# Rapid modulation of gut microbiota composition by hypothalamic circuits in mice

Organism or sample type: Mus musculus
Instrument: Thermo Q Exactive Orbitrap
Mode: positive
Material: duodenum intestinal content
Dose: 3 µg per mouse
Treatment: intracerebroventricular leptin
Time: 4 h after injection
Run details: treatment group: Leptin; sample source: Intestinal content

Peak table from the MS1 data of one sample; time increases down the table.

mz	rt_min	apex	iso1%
261.155	18.66	2.2e5	-
218.150	18.71	3.6e5	-
341.156	18.71	7.2e4	-
335.192	18.71	5.3e4	-
186.124	18.71	4.8e4	-
202.191	18.77	1.4e5	-
275.171	18.77	1.2e5	-
318.177	18.77	5.6e4	-
206.152	18.82	3.7e5	27
175.144	18.82	1.1e5	-
629.263	18.82	1.0e5	-
141.113	18.87	6.1e5	-
79.990	18.87	5.6e5	-
110.060	18.87	1.1e5	-
291.166	18.87	8.9e4	-
246.181	18.87	7.8e4	-
144.982	18.92	1.1e6	-
156.072	18.92	8.3e5	-
130.159	18.92	8.2e5	-
176.113	18.92	5.8e5	-
234.145	18.92	5.3e5	-
94.062	18.92	4.3e5	-
189.123	18.92	2.7e5	-
133.032	18.92	2.5e5	-
87.044	18.92	2.1e5	-
152.054	18.92	1.5e5	-
175.107	18.92	1.4e5	-
91.052	18.92	1.3e5	-
121.069	18.92	1.3e5	-
79.043	18.92	1.3e5	-
83.081	18.92	1.2e5	-
114.055	18.92	1.2e5	-
77.043	18.92	1.1e5	-
256.126	18.92	1.1e5	-
138.116	18.92	9.6e4	-
129.105	18.92	9.4e4	-
180.087	18.92	8.7e4	-
114.100	18.92	7.4e4	-
384.205	18.92	6.3e4	-
170.129	18.98	1.1e5	-
153.102	18.98	8.9e4	-
117.102	18.98	8.2e4	-
214.155	19.03	4.4e4	-
156.149	19.09	2.5e5	-
83.058	19.14	2.8e5	-
114.063	19.14	2.4e5	-
109.076	19.14	1.2e5	-
156.113	19.14	9.0e4	-
123.100	19.14	6.2e4	-
132.098	19.14	5.8e4	-
158.081	19.14	4.7e4	-
140.107	19.14	4.0e4	-
123.941	19.19	1.9e5	-
175.954	19.19	6.4e4	-
192.944	19.30	1.7e5	-
208.918	19.30	7.3e4	-
395.715	19.30	4.7e4	-
227.139	19.30	4.4e4	-
219.134	19.30	4.3e4	-
241.154	19.30	4.0e4	-
148.993	19.35	3.3e5	-
144.150	19.35	3.1e5	-
61.029	19.35	2.6e5	-
203.139	19.35	2.1e5	-
83.040	19.35	1.4e5	-
117.139	19.35	1.0e5	-
426.321	19.35	7.4e4	-
181.072	19.35	7.2e4	-
158.964	19.35	6.9e4	-
228.134	19.35	6.2e4	-
127.123	19.35	5.7e4	-
348.310	19.35	5.4e4	-
277.922	19.35	4.7e4	-
250.903	19.35	4.3e4	-
186.087	19.35	4.1e4	-
148.080	19.35	4.0e4	-
171.149	19.41	4.7e5	9
143.154	19.41	5.3e4	-
200.139	19.41	4.1e4	-
96.044	19.52	1.3e5	-
161.165	19.52	6.1e4	-
145.170	19.52	4.0e4	-
165.925	19.57	8.7e4	-
246.181	19.57	7.0e4	-
204.134	19.57	5.7e4	-
83.058	19.62	2.7e5	-
154.072	19.62	4.7e4	-
79.990	19.68	5.1e5	-
114.074	19.68	5.0e4	-
90.058	19.68	4.4e4	-
131.129	19.84	9.3e5	-
112.090	19.95	9.5e4	-
100.076	20.00	1.8e6	-
107.967	20.00	8.5e5	-
118.066	20.00	2.2e5	-
113.084	20.00	1.8e5	-
136.087	20.00	1.4e5	-
134.069	20.00	1.1e5	-
81.042	20.00	7.9e4	-
142.948	20.00	7.0e4	-
292.227	20.00	5.1e4	-
188.176	20.05	1.9e6	9
79.990	20.11	5.0e5	-
103.123	20.11	1.7e5	-
200.151	20.16	6.6e4	-
114.062	20.27	1.7e5	-
181.988	20.27	1.2e5	-
144.982	20.32	1.2e6	-
79.990	20.32	6.4e5	-
147.149	20.32	9.1e4	-
159.149	20.37	1.7e5	-
83.040	20.37	8.7e4	-
174.160	20.37	5.4e4	-
142.097	20.43	1.8e5	-
102.034	20.43	1.6e5	-
129.139	20.53	5.1e5	-
208.039	20.53	4.8e5	9
225.029	20.53	3.7e5	7
184.003	20.53	3.1e5	-
114.062	20.53	2.6e5	-
125.986	20.53	2.4e5	-
122.547	20.53	1.3e5	-
210.964	20.53	1.1e5	-
296.970	20.53	7.8e4	-
140.002	20.53	5.4e4	-
222.055	20.53	4.8e4	-
90.052	20.53	4.6e4	-
132.113	20.53	4.2e4	-
144.982	20.59	1.1e6	-
130.159	20.59	8.0e5	-
181.028	20.59	7.3e5	8
88.112	20.59	5.8e5	-
193.974	20.59	2.8e5	-
227.034	20.59	1.4e5	-
268.980	20.59	1.0e5	-
186.019	20.59	9.3e4	-
186.007	20.59	8.9e4	-
114.034	20.59	8.2e4	-
220.934	20.59	6.7e4	-
171.006	20.59	6.6e4	-
213.018	20.59	6.4e4	-
139.018	20.59	6.3e4	-
313.960	20.59	6.2e4	-
207.989	20.59	6.1e4	-
241.961	20.59	6.0e4	-
251.990	20.59	5.4e4	-
312.943	20.59	4.9e4	-
237.924	20.59	4.4e4	-
432.280	20.59	4.4e4	-
83.081	20.64	9.4e4	-
203.009	20.64	4.5e4	-
244.035	20.75	4.2e4	-
150.058	20.81	1.2e6	-
155.093	20.81	1.1e5	-
118.066	20.86	1.8e5	-
190.107	20.86	4.9e4	-
192.077	20.86	4.4e4	-
150.058	20.97	9.7e5	-
144.982	21.02	1.2e6	-
82.048	21.02	5.8e5	-
88.112	21.02	5.8e5	-
610.540	21.02	9.5e4	-
89.079	21.02	4.7e4	-
90.094	21.02	4.3e4	-
75.100	21.07	1.1e5	-
114.100	21.07	6.3e4	-
118.066	21.18	2.3e5	-
126.128	21.18	4.3e4	-
97.040	21.28	6.7e4	-
636.555	21.34	5.4e4	-
635.544	21.34	5.0e4	-
388.305	21.34	4.9e4	-
396.310	21.34	4.3e4	-
76.076	21.50	2.8e5	-
111.044	21.50	1.1e5	-
72.081	21.55	1.0e6	-
114.063	21.55	1.7e5	-
69.045	21.61	1.6e5	-
662.571	21.61	5.3e4	-
639.574	21.61	4.2e4	-
84.081	21.66	2.6e5	-
83.081	21.66	1.4e5	-
90.111	21.71	3.3e5	-
111.089	21.71	1.5e5	-
81.042	21.71	8.7e4	-
174.085	21.71	7.7e4	-
90.104	21.77	4.6e4	-
122.084	21.82	1.6e6	-
91.058	21.82	1.4e6	13
123.055	21.82	1.0e6	-
61.040	21.82	1.0e6	-
94.062	21.82	8.4e5	-
86.096	21.82	7.6e5	-
131.081	21.82	2.0e5	-
91.052	21.82	1.9e5	-
79.043	21.82	1.2e5	-
74.071	21.82	1.1e5	-
102.066	21.82	1.1e5	-
77.091	21.82	1.0e5	-
87.044	21.82	8.7e4	-
114.034	21.93	8.1e4	-
90.094	21.93	4.2e4	-
123.100	21.98	5.5e4	-
79.990	22.03	5.4e5	-
114.062	22.03	1.8e5	-
638.572	22.03	7.5e4	-
91.058	22.30	4.8e5	15
94.062	22.30	2.5e5	11
110.060	22.30	9.4e4	-
79.043	22.30	8.7e4	-
138.116	22.30	5.1e4	-
144.982	22.35	1.2e6	-
197.001	22.35	4.0e5	-
174.135	22.35	7.5e4	-
123.099	22.35	6.1e4	-
150.058	22.41	1.5e6	-
122.084	22.41	9.6e5	-
133.032	22.41	1.1e5	-
121.084	22.41	6.0e4	-
129.105	22.41	4.8e4	-
154.990	22.46	6.4e4	-
118.066	22.46	6.1e4	-
292.227	22.46	4.3e4	-
139.095	22.51	8.6e4	-
132.096	22.51	4.1e4	-
88.076	22.62	9.1e5	-
521.512	22.62	1.2e5	-
226.936	22.62	4.5e4	-
150.058	22.73	9.7e5	-
130.159	22.73	8.6e5	-
88.112	22.73	5.6e5	-
141.113	22.73	4.7e5	-
114.062	22.73	2.0e5	-
114.062	22.73	2.0e5	-
209.946	22.73	1.5e5	-
118.066	22.73	4.5e4	-
114.034	22.78	5.3e4	-
206.055	22.89	5.8e4	-
83.058	22.94	3.3e5	-
175.954	23.10	7.7e4	-
142.939	23.10	4.4e4	-
141.113	23.16	4.9e5	-
114.063	23.16	1.5e5	-
238.099	23.32	5.8e4	-
79.990	23.37	5.0e5	-
142.948	23.37	7.1e4	-
158.964	23.37	6.8e4	-
74.096	23.43	2.0e6	-
88.076	23.43	8.9e5	-
116.071	23.64	1.8e6	-
115.070	23.64	1.1e6	-
79.990	23.64	5.4e5	-
75.092	23.64	3.8e5	-
168.123	23.64	1.6e5	-
83.081	23.64	1.2e5	-
83.040	23.70	1.2e5	-
139.988	23.80	1.8e5	-
226.012	23.80	1.7e5	-
181.014	23.80	8.4e4	-
243.002	23.80	7.8e4	-
141.983	23.80	6.8e4	-
203.971	23.80	6.1e4	-
215.984	23.80	4.8e4	-
184.985	23.86	5.2e5	6
199.001	23.86	2.0e5	-
201.976	23.86	1.5e5	-
118.066	23.86	6.2e4	-
141.113	24.02	5.3e5	-
83.040	24.02	1.4e5	-
228.007	24.02	9.0e4	-
200.997	24.02	8.2e4	-
634.540	24.07	1.1e5	-
135.003	24.07	6.9e4	-
115.070	24.12	1.0e6	-
88.112	24.23	4.6e5	-
150.058	24.28	1.9e6	-
122.084	24.28	1.4e6	-
91.058	24.28	1.4e6	-
124.100	24.28	1.2e6	-
86.096	24.28	8.4e5	-
94.062	24.28	8.3e5	-
83.058	24.28	4.4e5	-
156.072	24.28	4.3e5	-
131.081	24.28	3.4e5	-
91.052	24.28	1.8e5	-
83.080	24.28	1.7e5	-
117.066	24.28	1.7e5	-
87.044	24.28	1.3e5	-
79.043	24.28	1.1e5	-
77.043	24.28	1.0e5	-
152.054	24.28	8.0e4	-
90.052	24.28	6.4e4	-
278.694	24.28	5.1e4	-
195.993	24.28	4.7e4	-
72.081	24.50	4.0e5	-
74.096	24.55	1.7e6	-
144.982	24.55	1.4e6	-
130.159	24.55	8.3e5	-
82.048	24.55	5.9e5	-
225.207	24.55	1.3e5	-
90.977	24.55	1.2e5	-
116.107	24.55	9.8e4	-
277.922	24.55	8.9e4	-
611.543	24.55	4.1e4	-
114.034	24.60	5.4e4	-
115.070	24.82	1.1e6	-
150.058	24.82	9.3e5	-
141.113	24.82	4.3e5	-
114.062	24.82	1.8e5	-
114.074	24.82	4.5e4	-
88.076	24.87	7.7e5	-
130.159	24.87	7.6e5	-
144.982	24.93	1.4e6	-
79.990	24.93	5.0e5	-
110.060	24.93	1.1e5	-
114.063	25.09	1.7e5	-
81.042	25.14	1.1e5	-
201.991	25.14	8.0e4	-
105.070	25.14	6.0e4	-
123.100	25.14	5.7e4	-
118.066	25.14	5.1e4	-
213.123	25.14	4.7e4	-
352.296	25.14	4.5e4	-
227.139	25.14	4.4e4	-
245.186	25.14	4.0e4	-
114.062	25.19	1.6e5	-
114.099	25.19	5.2e4	-
83.081	25.30	1.4e5	-
199.917	25.30	4.2e4	-
218.981	25.35	4.0e4	-
90.094	25.35	4.0e4	-
61.040	25.51	2.6e5	-
60.081	25.51	2.5e5	-
183.989	25.51	5.9e4	-
114.033	25.51	4.7e4	-
84.057	25.78	4.0e5	-
83.040	25.78	1.5e5	-
130.159	25.84	6.9e5	-
79.990	25.84	4.7e5	-
94.053	25.84	4.1e5	-
61.040	25.84	3.2e5	-
114.062	25.84	1.1e5	-
88.076	25.89	6.0e5	-
83.058	25.89	3.5e5	-
83.081	25.95	1.4e5	-
120.065	26.16	7.5e5	-
182.985	26.21	1.1e6	-
88.076	26.21	5.3e5	-
79.990	26.21	5.0e5	-
192.944	26.21	3.6e5	-
60.081	26.21	3.2e5	-
199.975	26.21	2.3e5	-
241.002	26.21	1.3e5	-
141.958	26.21	6.3e4	-
240.943	26.21	5.3e4	-
81.047	26.27	1.5e5	-
82.053	26.27	7.8e4	-
95.064	26.32	4.5e4	-
250.903	26.37	7.5e4	-
60.081	26.64	3.1e5	-
83.040	26.64	1.8e5	-
116.071	26.69	1.7e6	-
74.096	26.69	1.2e6	-
148.993	26.69	7.5e5	-
130.159	26.69	7.1e5	-
79.990	26.69	5.6e5	-
84.057	26.69	5.4e5	-
213.983	26.69	2.2e5	-
172.956	26.69	1.8e5	-
224.012	26.69	1.5e5	-
96.057	26.69	6.2e4	-
293.896	26.69	5.7e4	-
95.063	26.80	5.1e4	-
114.062	26.91	1.1e5	-
81.026	26.91	4.1e4	-
60.081	26.96	3.1e5	-
116.071	27.02	1.6e6	-
108.068	27.02	5.2e5	-
61.040	27.02	3.2e5	-
165.925	27.02	1.8e5	-
82.053	27.02	8.8e4	-
138.995	27.02	7.9e4	-
266.877	27.02	4.5e4	-
130.159	27.13	6.8e5	-
181.899	27.13	7.8e4	-
107.967	27.18	1.7e6	-
114.063	27.18	1.1e5	-
79.990	27.23	4.0e5	-
81.042	27.28	1.3e5	-
81.065	27.28	4.9e4	-
355.340	27.28	4.3e4	-
81.026	27.28	4.0e4	-
94.053	27.34	4.9e5	11
72.081	27.34	4.7e5	-
96.064	27.34	4.0e5	-
60.081	27.34	3.5e5	6
141.113	27.34	3.2e5	-
208.918	27.34	1.7e5	-
230.915	27.34	1.5e5	-
167.922	27.34	5.9e4	-
